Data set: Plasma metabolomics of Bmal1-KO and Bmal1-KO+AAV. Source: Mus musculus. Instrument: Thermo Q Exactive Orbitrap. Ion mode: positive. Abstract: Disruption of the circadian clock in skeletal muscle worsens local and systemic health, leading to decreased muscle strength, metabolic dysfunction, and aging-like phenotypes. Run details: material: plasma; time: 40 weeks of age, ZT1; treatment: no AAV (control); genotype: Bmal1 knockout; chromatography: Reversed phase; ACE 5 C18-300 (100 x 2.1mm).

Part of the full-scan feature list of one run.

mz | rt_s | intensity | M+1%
105.049 | 146 | 7.0e5 | 6
155.002 | 146 | 1.2e5 | -
189.007 | 146 | 3.0e5 | 5
104.042 | 146 | 2.9e5 | -
293.054 | 146 | 1.5e5 | -
207.017 | 146 | 1.3e5 | -
144.541 | 146 | 1.3e5 | -
221.092 | 146 | 1.1e5 | -
153.049 | 147 | 1.8e5 | 13
145.041 | 147 | 1.8e5 | -
176.051 | 147 | 9.5e4 | -
97.992 | 147 | 9.2e4 | -
143.001 | 147 | 8.6e4 | -
113.031 | 147 | 3.0e5 | -
135.536 | 147 | 1.3e5 | -
99.034 | 147 | 1.1e5 | -
121.539 | 147 | 9.0e4 | -
160.038 | 147 | 1.2e5 | -
184.028 | 147 | 8.8e4 | -
119.034 | 148 | 3.9e5 | 4
119.090 | 148 | 1.5e5 | -
174.991 | 148 | 1.1e5 | -
235.961 | 148 | 1.1e5 | -
117.518 | 149 | 2.7e5 | -
223.020 | 149 | 1.6e5 | -
147.012 | 149 | 1.6e5 | -
73.029 | 149 | 1.4e5 | -
275.006 | 149 | 1.2e5 | -
162.997 | 149 | 2.4e5 | -
108.513 | 149 | 1.1e5 | -
207.007 | 149 | 1.0e5 | -
213.979 | 149 | 9.9e4 | -
169.122 | 149 | 9.8e4 | -
207.966 | 149 | 9.4e4 | -
245.050 | 149 | 9.4e4 | -
218.958 | 149 | 8.6e4 | -
140.023 | 150 | 3.0e5 | -
261.027 | 150 | 1.8e5 | -
277.000 | 150 | 1.1e5 | -
182.081 | 150 | 9.2e4 | -
164.070 | 150 | 1.1e5 | -
165.033 | 151 | 1.2e5 | -
101.523 | 151 | 9.5e4 | -
262.013 | 152 | 4.5e5 | -
142.038 | 152 | 1.0e5 | -
249.081 | 152 | 9.9e4 | -
265.059 | 152 | 9.2e4 | -
133.033 | 152 | 8.6e5 | -
176.051 | 152 | 5.5e5 | 14
233.059 | 152 | 2.9e5 | 10
263.021 | 152 | 2.8e5 | 9
247.048 | 152 | 2.1e5 | -
351.096 | 152 | 1.4e5 | -
275.047 | 152 | 1.2e5 | -
124.028 | 152 | 1.0e5 | -
149.018 | 152 | 7.7e5 | 5
204.979 | 152 | 5.3e5 | 6
110.528 | 152 | 4.7e5 | -
221.982 | 152 | 3.0e5 | -
122.036 | 152 | 2.5e5 | -
193.028 | 152 | 2.4e5 | 6
191.040 | 152 | 2.3e5 | 16
203.971 | 152 | 2.2e5 | -
173.029 | 152 | 2.0e5 | -
366.060 | 152 | 1.2e5 | 37
125.045 | 152 | 1.0e5 | -
161.012 | 152 | 8.8e4 | -
244.997 | 152 | 1.8e5 | -
171.062 | 153 | 9.9e4 | -
127.075 | 153 | 1.1e5 | -
86.060 | 154 | 1.4e5 | -
126.055 | 155 | 2.4e5 | 7
159.969 | 155 | 8.6e5 | 3
162.967 | 155 | 1.2e5 | -
176.972 | 155 | 3.3e5 | -
146.117 | 156 | 1.4e5 | -
129.066 | 156 | 1.4e5 | -
125.002 | 156 | 1.2e5 | -
147.076 | 156 | 9.8e4 | -
129.052 | 156 | 9.3e4 | -
148.018 | 156 | 1.0e5 | -
163.964 | 156 | 8.5e4 | -
88.024 | 156 | 6.2e5 | -
99.531 | 156 | 4.1e5 | -
157.083 | 156 | 2.2e5 | 6
161.969 | 156 | 2.2e5 | -
83.022 | 156 | 2.0e5 | -
171.992 | 156 | 1.2e5 | -
130.017 | 156 | 9.9e4 | -
151.035 | 156 | 9.1e4 | -
172.977 | 156 | 8.6e4 | -
187.071 | 157 | 2.3e5 | 8
185.983 | 157 | 8.6e4 | -
203.138 | 157 | 1.0e5 | -
79.018 | 157 | 7.8e5 | -
145.954 | 157 | 1.0e5 | -
299.193 | 158 | 1.8e5 | -
91.113 | 158 | 7.5e5 | -
143.162 | 158 | 1.5e5 | -
131.944 | 158 | 1.0e5 | -
164.146 | 158 | 4.8e5 | -
95.153 | 158 | 3.7e5 | -
117.091 | 158 | 1.8e5 | -
132.261 | 158 | 9.9e4 | -
182.115 | 158 | 3.4e5 | -
140.151 | 158 | 3.0e5 | -
144.169 | 158 | 1.8e5 | -
156.966 | 158 | 1.3e5 | -
253.179 | 159 | 1.3e5 | -
75.031 | 159 | 2.3e5 | -
432.236 | 159 | 1.7e5 | -
73.029 | 159 | 1.7e5 | -
88.103 | 159 | 1.5e5 | -
87.044 | 159 | 6.9e5 | -
73.065 | 159 | 2.3e5 | -
160.104 | 160 | 2.7e5 | -
263.195 | 160 | 3.5e5 | -
75.031 | 160 | 3.1e5 | -
89.060 | 160 | 1.8e5 | -
216.054 | 160 | 1.7e5 | -
113.023 | 160 | 1.5e5 | -
84.081 | 160 | 6.3e5 | -
176.065 | 160 | 5.5e5 | -
170.058 | 160 | 2.1e5 | -
113.096 | 160 | 1.4e5 | -
90.110 | 160 | 1.1e5 | -
136.021 | 160 | 1.0e5 | -
111.117 | 160 | 2.0e5 | -
83.061 | 160 | 2.5e5 | -
137.132 | 160 | 1.3e5 | -
137.118 | 161 | 6.9e5 | -
97.101 | 161 | 1.0e5 | -
285.177 | 161 | 3.1e5 | -
70.013 | 161 | 2.3e5 | -
133.064 | 161 | 1.4e5 | -
131.943 | 162 | 2.0e5 | -
141.071 | 162 | 1.0e5 | -
132.258 | 162 | 1.8e5 | -
135.080 | 162 | 1.2e5 | -
140.126 | 162 | 9.4e4 | -
86.993 | 162 | 9.2e4 | -
79.018 | 162 | 5.9e5 | -
213.036 | 163 | 1.1e5 | -
183.080 | 163 | 9.4e4 | -
143.034 | 163 | 8.7e4 | -
148.039 | 163 | 8.9e4 | -
191.054 | 163 | 1.2e5 | -
70.013 | 164 | 1.5e5 | -
257.146 | 164 | 3.2e5 | -
132.141 | 165 | 3.4e5 | 9
73.065 | 166 | 1.2e5 | -
132.143 | 167 | 1.7e5 | -
79.018 | 167 | 8.4e5 | -
166.072 | 169 | 3.8e5 | 6
110.060 | 169 | 2.7e5 | 8
190.016 | 169 | 3.3e5 | 8
130.086 | 173 | 1.4e5 | -
157.097 | 174 | 1.1e5 | -
276.143 | 175 | 4.6e5 | 13
83.022 | 175 | 2.2e5 | -
144.102 | 176 | 2.4e5 | 8
153.955 | 178 | 8.5e4 | -
97.008 | 178 | 1.2e5 | -
143.118 | 180 | 1.4e5 | 8
250.074 | 181 | 1.1e5 | -
127.075 | 183 | 1.0e5 | -
171.534 | 183 | 3.1e5 | 12
133.049 | 183 | 1.9e5 | -
258.108 | 186 | 9.9e4 | -
229.087 | 186 | 8.7e4 | -
309.057 | 190 | 1.1e5 | 16
182.985 | 192 | 4.4e5 | -
162.967 | 192 | 1.4e5 | -
202.118 | 193 | 1.4e5 | -
146.117 | 193 | 8.6e4 | -
276.143 | 193 | 8.2e5 | 14
140.034 | 193 | 7.7e5 | 8
300.174 | 193 | 1.1e5 | -
286.139 | 193 | 9.8e4 | 18
129.020 | 193 | 8.9e4 | -
127.039 | 194 | 2.2e5 | 7
185.042 | 194 | 1.7e5 | -
129.066 | 195 | 2.7e5 | 5
145.049 | 195 | 1.6e5 | -
151.039 | 196 | 1.2e5 | 10
188.128 | 198 | 1.2e5 | -
78.055 | 199 | 9.1e4 | -
240.108 | 199 | 2.2e5 | 12
162.058 | 201 | 2.9e5 | -
148.018 | 202 | 1.1e5 | -
129.052 | 204 | 1.2e5 | -
225.086 | 205 | 8.9e4 | -
185.092 | 207 | 1.0e5 | -
125.060 | 208 | 1.4e5 | -
243.083 | 208 | 1.1e5 | 12
153.052 | 209 | 1.4e5 | -
238.093 | 210 | 1.0e5 | -
200.972 | 212 | 1.7e5 | -
167.070 | 212 | 1.2e5 | -
161.969 | 212 | 2.6e5 | -
172.977 | 212 | 9.6e4 | -
257.146 | 212 | 2.3e5 | 11
127.050 | 212 | 1.6e5 | -
156.042 | 213 | 6.8e5 | 7
344.133 | 213 | 7.5e5 | 18
326.122 | 213 | 8.5e4 | -
239.088 | 214 | 8.6e4 | -
127.075 | 214 | 1.2e5 | -
79.018 | 215 | 6.2e5 | -
366.114 | 215 | 1.3e5 | -
364.157 | 215 | 1.8e5 | -
144.956 | 215 | 1.6e5 | -
139.963 | 215 | 1.4e5 | -
114.971 | 215 | 1.1e5 | -
149.044 | 215 | 9.3e4 | -
269.110 | 215 | 9.1e4 | -
215.164 | 215 | 8.6e4 | -
110.009 | 215 | 4.0e5 | -
70.013 | 215 | 2.0e5 | -
120.057 | 215 | 1.2e5 | -
157.158 | 215 | 8.6e4 | -
385.136 | 216 | 3.4e5 | -
129.064 | 216 | 2.3e5 | -
169.122 | 216 | 1.5e5 | -
125.069 | 216 | 1.2e5 | -
363.154 | 216 | 7.6e5 | -
210.083 | 216 | 6.0e5 | -
121.065 | 216 | 5.0e5 | -
91.054 | 216 | 4.8e5 | -
187.097 | 216 | 3.0e5 | -
157.083 | 216 | 1.9e5 | -
158.070 | 216 | 1.1e5 | -
369.174 | 216 | 1.0e5 | -
111.081 | 216 | 9.9e4 | -
163.111 | 216 | 3.0e5 | -
226.044 | 216 | 2.3e5 | -
196.057 | 216 | 2.2e5 | -
109.065 | 216 | 1.2e5 | -
163.965 | 216 | 1.2e5 | -
226.056 | 216 | 1.1e5 | -
143.143 | 216 | 1.1e5 | -
81.521 | 216 | 1.0e5 | -
179.106 | 216 | 9.0e4 | -
282.005 | 216 | 9.0e4 | -
177.055 | 216 | 8.9e4 | -
141.127 | 216 | 8.7e4 | -
77.039 | 216 | 2.1e5 | -
266.033 | 216 | 1.7e5 | -
316.136 | 216 | 1.6e5 | -
235.169 | 216 | 1.6e5 | -
137.060 | 216 | 1.5e5 | -
151.111 | 216 | 1.5e5 | -
279.158 | 216 | 1.2e5 | -
223.988 | 216 | 9.3e4 | -
173.079 | 216 | 8.8e4 | -
224.128 | 216 | 8.6e4 | -
79.018 | 217 | 6.7e5 | -
145.954 | 217 | 1.4e5 | -
181.073 | 217 | 1.0e5 | -
185.982 | 217 | 9.8e4 | -
139.039 | 217 | 1.2e5 | -
140.962 | 217 | 1.1e5 | -
223.063 | 217 | 1.2e5 | -
121.101 | 217 | 9.6e4 | -
186.956 | 217 | 3.7e5 | -
143.959 | 217 | 2.8e5 | -
186.112 | 217 | 1.3e5 | -
116.966 | 217 | 1.1e5 | -
129.055 | 217 | 9.3e4 | -
106.992 | 217 | 1.7e5 | -
186.980 | 219 | 1.3e5 | -
184.985 | 219 | 3.2e5 | -
182.013 | 219 | 2.8e5 | -
134.987 | 219 | 1.1e5 | -
160.107 | 219 | 2.1e5 | -
207.174 | 219 | 9.7e4 | -
167.106 | 219 | 8.7e4 | -
156.042 | 220 | 6.0e5 | -
275.109 | 221 | 2.0e5 | 13
257.146 | 221 | 2.0e5 | 9
128.019 | 222 | 7.2e5 | -
129.020 | 223 | 8.7e4 | -
160.096 | 225 | 1.2e5 | -
146.081 | 227 | 8.8e4 | -
103.039 | 228 | 1.5e5 | -
131.070 | 228 | 1.1e5 | -
148.096 | 228 | 1.0e5 | -
282.119 | 233 | 5.2e5 | 12
129.052 | 233 | 1.3e5 | -
147.065 | 240 | 1.5e5 | -
169.047 | 240 | 6.2e5 | 7
101.060 | 241 | 5.5e5 | -
204.134 | 243 | 1.8e5 | 9
224.110 | 243 | 1.1e5 | -
221.091 | 244 | 1.7e5 | 15
129.054 | 245 | 2.2e5 | -
144.065 | 248 | 3.9e5 | -
192.159 | 254 | 4.5e5 | -
214.141 | 254 | 1.2e5 | -
204.134 | 254 | 2.5e5 | -
141.052 | 264 | 3.9e5 | 5
126.066 | 266 | 1.7e5 | -
262.037 | 266 | 1.3e5 | -
83.022 | 268 | 2.2e5 | -
125.002 | 268 | 1.5e5 | -
146.030 | 268 | 9.0e4 | -
168.063 | 278 | 2.2e5 | -
146.081 | 278 | 4.2e5 | -
173.078 | 280 | 3.0e5 | 7
240.035 | 281 | 1.3e5 | 9
213.123 | 283 | 1.4e5 | 13
113.035 | 289 | 6.4e5 | -
117.055 | 289 | 3.3e5 | -
99.044 | 289 | 2.4e5 | -
81.034 | 289 | 8.7e4 | -
251.063 | 289 | 5.7e5 | 11
102.970 | 293 | 1.7e5 | -
148.977 | 293 | 6.5e5 | 2
176.971 | 293 | 4.6e5 | 4
257.146 | 293 | 1.5e5 | 12
226.104 | 297 | 5.4e5 | 10
139.982 | 297 | 2.8e5 | -
429.220 | 297 | 2.0e5 | 22
167.031 | 297 | 9.5e4 | -
343.183 | 297 | 1.3e5 | -
145.049 | 297 | 1.2e5 | -
130.016 | 297 | 1.1e5 | -
107.951 | 299 | 9.3e4 | -
128.951 | 299 | 4.4e5 | -
163.940 | 299 | 1.1e5 | -
135.945 | 300 | 2.3e5 | -
153.955 | 302 | 1.2e5 | -
84.960 | 304 | 2.5e5 | -
154.086 | 304 | 2.4e5 | -
115.039 | 304 | 1.9e5 | 7
155.031 | 304 | 9.9e4 | -
143.997 | 306 | 2.5e5 | -
193.068 | 308 | 8.8e4 | 20
146.961 | 309 | 8.5e4 | -
175.047 | 319 | 2.3e5 | -
141.052 | 320 | 1.7e5 | -
73.065 | 320 | 1.7e5 | -
79.018 | 321 | 8.5e5 | -
105.003 | 321 | 1.9e5 | -
97.008 | 321 | 1.6e5 | -
156.042 | 330 | 5.6e5 | 7
191.021 | 340 | 2.1e5 | -
154.050 | 340 | 8.9e4 | -
141.052 | 342 | 9.6e4 | -
192.159 | 346 | 1.2e5 | -
112.051 | 347 | 1.1e5 | -
258.108 | 347 | 9.3e4 | -
84.081 | 350 | 4.4e5 | -
148.018 | 350 | 1.4e5 | -
184.060 | 354 | 2.5e5 | 9
122.019 | 356 | 9.7e4 | -
176.013 | 356 | 9.6e4 | -
185.116 | 357 | 1.9e5 | 20
116.071 | 358 | 1.3e5 | -
248.149 | 359 | 3.2e5 | 12
199.107 | 361 | 1.2e5 | 13
224.127 | 362 | 2.9e5 | -
190.107 | 362 | 9.6e4 | -
151.625 | 364 | 1.0e5 | 21
137.046 | 364 | 9.9e4 | -
120.024 | 364 | 3.9e5 | -
102.091 | 365 | 9.6e4 | -
174.123 | 368 | 4.7e5 | 8
326.086 | 368 | 2.1e5 | 17
83.038 | 371 | 8.6e4 | -
353.133 | 372 | 9.1e4 | 19
300.106 | 372 | 9.0e4 | -
278.124 | 372 | 1.6e5 | 15
248.149 | 373 | 6.4e5 | 12
183.112 | 373 | 1.5e5 | 9
102.034 | 373 | 6.1e5 | -
94.045 | 373 | 3.7e5 | -
110.020 | 373 | 1.9e5 | -
111.039 | 373 | 1.7e5 | -
330.059 | 374 | 3.5e5 | 12
201.566 | 374 | 1.3e5 | 27
222.079 | 374 | 1.0e5 | -
178.053 | 375 | 4.7e5 | 7
200.035 | 375 | 1.0e5 | -
241.154 | 376 | 4.2e5 | 13
82.538 | 380 | 7.3e5 | -
98.512 | 380 | 6.3e5 | -
81.521 | 380 | 9.7e4 | -
173.078 | 380 | 8.5e4 | -
83.061 | 380 | 6.1e5 | 6
173.128 | 380 | 1.5e5 | -
257.146 | 380 | 3.2e5 | -
146.117 | 380 | 9.4e4 | -
183.080 | 381 | 9.9e4 | -
83.061 | 381 | 7.3e5 | -
79.054 | 381 | 2.4e5 | -
220.180 | 381 | 1.4e5 | -
137.069 | 381 | 1.9e5 | -
156.966 | 381 | 1.8e5 | -
230.157 | 381 | 1.4e5 | -
